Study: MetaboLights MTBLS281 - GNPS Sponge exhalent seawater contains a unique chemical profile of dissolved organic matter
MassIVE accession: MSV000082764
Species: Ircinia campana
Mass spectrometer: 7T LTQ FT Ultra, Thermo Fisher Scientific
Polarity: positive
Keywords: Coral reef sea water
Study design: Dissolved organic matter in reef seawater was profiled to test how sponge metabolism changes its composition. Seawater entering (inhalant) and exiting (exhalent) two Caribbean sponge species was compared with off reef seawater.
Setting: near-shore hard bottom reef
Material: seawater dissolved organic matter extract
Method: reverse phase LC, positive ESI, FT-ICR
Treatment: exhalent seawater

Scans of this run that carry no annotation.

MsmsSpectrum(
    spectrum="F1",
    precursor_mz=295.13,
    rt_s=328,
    productMz=[192.0750, 194.0083, 208.1392, 222.0451, 230.1860, 231.2115, 232.0838, 233.1488, 234.1207, 235.1512, 236.0550, 248.1895, 249.1073, 250.1542, 251.0791, 252.2140, 259.1581, 260.1825, 267.0532, 276.0977, 277.0464, 278.0223, 285.8393],
    int=[3, 3, 5, 5, 9, 6, 3, 7, 4, 6, 4, 6, 19, 16, 18, 5, 9, 4, 6, 56, 100, 20, 4]
)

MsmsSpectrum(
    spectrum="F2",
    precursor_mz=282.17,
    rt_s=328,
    productMz=[208.0357, 218.1512, 220.0946, 222.1033, 223.0319, 236.0944, 237.0934, 238.0922, 245.9811, 246.9436, 254.0590, 263.0279, 264.0497, 265.0971],
    int=[7, 4, 7, 12, 4, 17, 8, 13, 9, 3, 8, 4, 100, 16]
)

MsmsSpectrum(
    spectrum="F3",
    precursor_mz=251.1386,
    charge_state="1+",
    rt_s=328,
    productMz=[138.0023, 163.0498, 164.0620, 165.0790, 176.1730, 189.1114, 189.9674, 191.1460, 192.1901, 195.0005, 204.1730, 205.0018, 206.0335, 207.0711, 215.0974, 219.0932, 221.9064, 223.1022, 232.0963, 233.0767, 234.0578],
    int=[7, 3, 3, 3, 3, 28, 6, 6, 4, 3, 3, 18, 6, 12, 3, 5, 4, 11, 20, 100, 22]
)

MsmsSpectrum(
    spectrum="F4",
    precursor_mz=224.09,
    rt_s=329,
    productMz=[84.0055, 101.9416, 102.9956, 130.0888, 147.9888, 148.9841, 149.9294, 154.0759, 162.2009, 163.0737, 164.0139, 164.9372, 178.0724, 179.0522, 180.1246, 181.8992, 182.9530, 194.1220, 195.1446, 196.0599, 204.9939, 206.0163, 207.0896],
    int=[4, 31, 3, 5, 62, 28, 93, 3, 4, 4, 12, 9, 24, 7, 6, 15, 5, 4, 3, 13, 21, 100, 19]
)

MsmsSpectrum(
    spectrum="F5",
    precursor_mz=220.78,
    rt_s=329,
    productMz=[109.9375, 124.0760, 133.0880, 147.0047, 147.9295, 149.9543, 153.1152, 160.0145, 161.1720, 164.0123, 164.9573, 173.9504, 175.0448, 176.1230, 177.0888, 178.0311, 179.0513, 191.1446, 192.1185, 193.0844, 202.0411, 203.0003, 204.0464],
    int=[4, 3, 4, 4, 4, 3, 5, 5, 5, 7, 4, 9, 17, 9, 13, 16, 5, 4, 11, 14, 52, 100, 15]
)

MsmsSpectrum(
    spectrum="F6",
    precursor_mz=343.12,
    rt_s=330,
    productMz=[256.1785, 279.0129, 280.2312, 281.1223, 282.1969, 282.9860, 296.3524, 297.1048, 298.1829, 299.3125, 307.1703, 314.2577, 315.0793, 324.1425, 325.0005, 326.0627, 334.0186],
    int=[5, 4, 4, 9, 3, 3, 7, 15, 8, 10, 5, 4, 8, 23, 100, 32, 3]
)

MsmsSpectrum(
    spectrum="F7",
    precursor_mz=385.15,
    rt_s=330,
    productMz=[321.0720, 323.1749, 325.1811, 339.1341, 340.0167, 341.1196, 349.0281, 349.9975, 357.2992, 367.0299, 368.1127],
    int=[4, 5, 5, 14, 4, 10, 13, 6, 3, 100, 21]
)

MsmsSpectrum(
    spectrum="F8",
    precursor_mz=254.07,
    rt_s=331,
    productMz=[83.9440, 101.9256, 129.9572, 148.0338, 161.9930, 170.0739, 179.9360, 193.1008, 206.9234, 208.1132, 209.0593, 210.0925, 211.9183, 235.0927, 236.0655, 236.9940],
    int=[12, 100, 8, 6, 11, 5, 44, 3, 3, 7, 4, 5, 7, 19, 51, 13]
)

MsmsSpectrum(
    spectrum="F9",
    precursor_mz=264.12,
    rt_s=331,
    productMz=[176.0121, 178.0732, 188.0434, 190.1375, 192.1063, 202.2307, 204.0501, 205.0397, 206.1418, 208.0596, 218.0567, 218.9315, 220.0102, 221.0515, 221.9594, 228.0796, 232.2246, 234.1090, 236.1951, 246.0925, 247.0578, 255.3195],
    int=[5, 4, 3, 9, 5, 9, 9, 5, 5, 7, 23, 7, 18, 4, 9, 10, 4, 5, 7, 100, 17, 4]
)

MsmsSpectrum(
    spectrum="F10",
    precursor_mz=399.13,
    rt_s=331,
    productMz=[327.1770, 335.1023, 337.1739, 338.1435, 339.0703, 353.0530, 354.0842, 355.0820, 363.0376, 380.2123, 381.1468, 382.2055],
    int=[4, 6, 6, 4, 5, 15, 4, 6, 13, 12, 100, 20]
)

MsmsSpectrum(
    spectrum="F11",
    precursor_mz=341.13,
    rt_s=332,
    productMz=[267.1642, 277.0428, 279.1646, 281.1053, 295.0850, 296.0727, 297.1341, 304.9735, 306.0998, 309.0871, 313.2288, 322.2367, 323.0083, 324.0504],
    int=[6, 4, 9, 4, 20, 8, 12, 16, 3, 4, 6, 18, 100, 27]
)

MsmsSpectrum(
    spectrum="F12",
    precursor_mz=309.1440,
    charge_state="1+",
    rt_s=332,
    productMz=[245.0305, 247.1567, 248.1165, 249.0618, 262.2322, 263.0202, 264.1136, 265.0440, 266.1627, 267.0789, 273.1078, 281.1468, 290.2357, 291.1468, 292.0974, 309.1423],
    int=[5, 10, 6, 6, 4, 13, 6, 12, 3, 4, 8, 5, 19, 100, 20, 19]
)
